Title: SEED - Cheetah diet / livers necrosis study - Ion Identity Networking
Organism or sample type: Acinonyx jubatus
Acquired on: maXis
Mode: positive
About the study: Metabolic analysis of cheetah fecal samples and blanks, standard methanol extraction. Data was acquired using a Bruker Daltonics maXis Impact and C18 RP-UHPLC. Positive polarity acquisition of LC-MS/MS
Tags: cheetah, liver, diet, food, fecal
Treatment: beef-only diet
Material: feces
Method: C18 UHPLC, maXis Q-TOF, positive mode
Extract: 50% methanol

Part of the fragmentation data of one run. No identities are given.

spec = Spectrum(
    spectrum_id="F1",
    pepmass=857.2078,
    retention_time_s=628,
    msms=[
    (190.9009, 47),
    (223.0634, 60),
    (224.0679, 31),
    (225.0613, 35),
    (299.0614, 41),
    (301.0623, 46),
    (343.0178, 30),
    (344.0197, 28),
    (355.0730, 72),
    (356.0693, 59),
    (357.0674, 153),
    (358.0679, 70),
    (359.0680, 90),
    (362.0301, 37),
    (372.1050, 59),
    (373.0953, 60),
    (374.0980, 46),
    (431.0880, 58),
    (432.0889, 37),
    (433.0843, 30),
    (855.2060, 999),
    (857.2068, 745)
]
)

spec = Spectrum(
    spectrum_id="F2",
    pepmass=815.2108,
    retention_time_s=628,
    msms=[
    (147.0656, 118),
    (149.0452, 212),
    (167.0547, 170),
    (221.0842, 278),
    (225.0460, 113),
    (226.0455, 92),
    (239.0946, 342),
    (240.0952, 98),
    (267.0009, 102),
    (281.0523, 231),
    (282.0515, 104),
    (285.0115, 144),
    (299.0615, 573),
    (300.0603, 84),
    (301.0608, 80),
    (344.9743, 82),
    (355.0703, 999),
    (356.0707, 294),
    (357.0674, 241),
    (359.0302, 145),
    (415.0353, 202),
    (416.0402, 123)
]
)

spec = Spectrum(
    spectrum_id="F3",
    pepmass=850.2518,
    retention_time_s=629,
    msms=[
    (223.0639, 222),
    (225.0424, 79),
    (266.9995, 87),
    (281.0506, 151),
    (285.0100, 157),
    (297.0818, 77),
    (299.0618, 330),
    (300.0620, 102),
    (341.0186, 120),
    (355.0695, 999),
    (356.0713, 280),
    (357.0697, 220),
    (359.0304, 315),
    (360.0283, 95),
    (361.0269, 65),
    (371.1015, 355),
    (372.1011, 135),
    (373.0944, 91),
    (429.0901, 235),
    (430.0879, 97),
    (431.0916, 62),
    (445.1172, 104)
]
)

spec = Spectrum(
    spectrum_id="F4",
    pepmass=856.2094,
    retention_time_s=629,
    msms=[
    (149.0430, 54),
    (223.0656, 78),
    (225.0453, 53),
    (281.0503, 63),
    (287.0066, 75),
    (299.0631, 121),
    (300.0631, 55),
    (301.0589, 90),
    (355.0695, 235),
    (356.0707, 162),
    (357.0672, 298),
    (358.0671, 134),
    (359.0276, 98),
    (359.0662, 89),
    (361.0216, 71),
    (372.0995, 91),
    (373.0968, 118),
    (429.0880, 54),
    (430.0916, 58),
    (431.0907, 73),
    (432.0887, 54),
    (856.2059, 999)
]
)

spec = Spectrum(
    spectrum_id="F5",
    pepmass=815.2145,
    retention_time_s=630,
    msms=[
    (91.0579, 93),
    (147.0651, 105),
    (149.0443, 182),
    (167.0544, 207),
    (221.0858, 219),
    (225.0447, 95),
    (239.0957, 223),
    (240.0973, 82),
    (266.9977, 135),
    (281.0503, 222),
    (285.0087, 258),
    (299.0608, 552),
    (300.0615, 182),
    (341.0150, 85),
    (342.0159, 101),
    (344.9803, 162),
    (355.0695, 999),
    (356.0705, 325),
    (357.0690, 165),
    (359.0284, 176),
    (415.0384, 168),
    (503.1059, 84)
]
)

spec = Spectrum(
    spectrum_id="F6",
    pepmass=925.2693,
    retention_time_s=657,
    msms=[
    (223.0643, 172),
    (281.0522, 144),
    (285.0105, 118),
    (297.0839, 103),
    (299.0617, 292),
    (300.0626, 91),
    (341.0200, 158),
    (355.0701, 999),
    (356.0714, 284),
    (357.0676, 148),
    (358.0683, 75),
    (359.0292, 350),
    (360.0272, 102),
    (361.0305, 71),
    (371.1005, 515),
    (372.1037, 153),
    (373.0951, 79),
    (429.0890, 307),
    (430.0877, 132),
    (431.0849, 89),
    (445.1224, 124),
    (922.0122, 231)
]
)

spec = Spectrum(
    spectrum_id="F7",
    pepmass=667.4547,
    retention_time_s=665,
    msms=[
    (311.2975, 151),
    (665.5616, 47),
    (667.4525, 999)
]
)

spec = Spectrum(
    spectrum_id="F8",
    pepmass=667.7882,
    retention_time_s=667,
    msms=[
    (279.1229, 28),
    (311.2941, 128),
    (312.3052, 32),
    (438.7879, 48),
    (667.7881, 999)
]
)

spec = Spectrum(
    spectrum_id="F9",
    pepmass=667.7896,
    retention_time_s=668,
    msms=[
    (115.9621, 16),
    (311.2943, 36),
    (351.2309, 19),
    (496.3380, 26),
    (525.3482, 25),
    (667.7888, 999)
]
)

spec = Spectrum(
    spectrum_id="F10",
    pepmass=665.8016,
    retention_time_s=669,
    msms=[
    (311.2956, 999),
    (312.3003, 518),
    (663.4213, 518),
    (663.4593, 569)
]
)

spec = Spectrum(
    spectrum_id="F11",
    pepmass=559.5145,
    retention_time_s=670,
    msms=[
    (337.1093, 64),
    (557.4394, 104),
    (557.4995, 269),
    (559.5192, 999)
]
)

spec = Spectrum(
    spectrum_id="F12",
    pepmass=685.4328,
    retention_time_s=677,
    msms=[
    (286.9915, 46),
    (622.3187, 45),
    (683.5403, 72),
    (685.4359, 999)
]
)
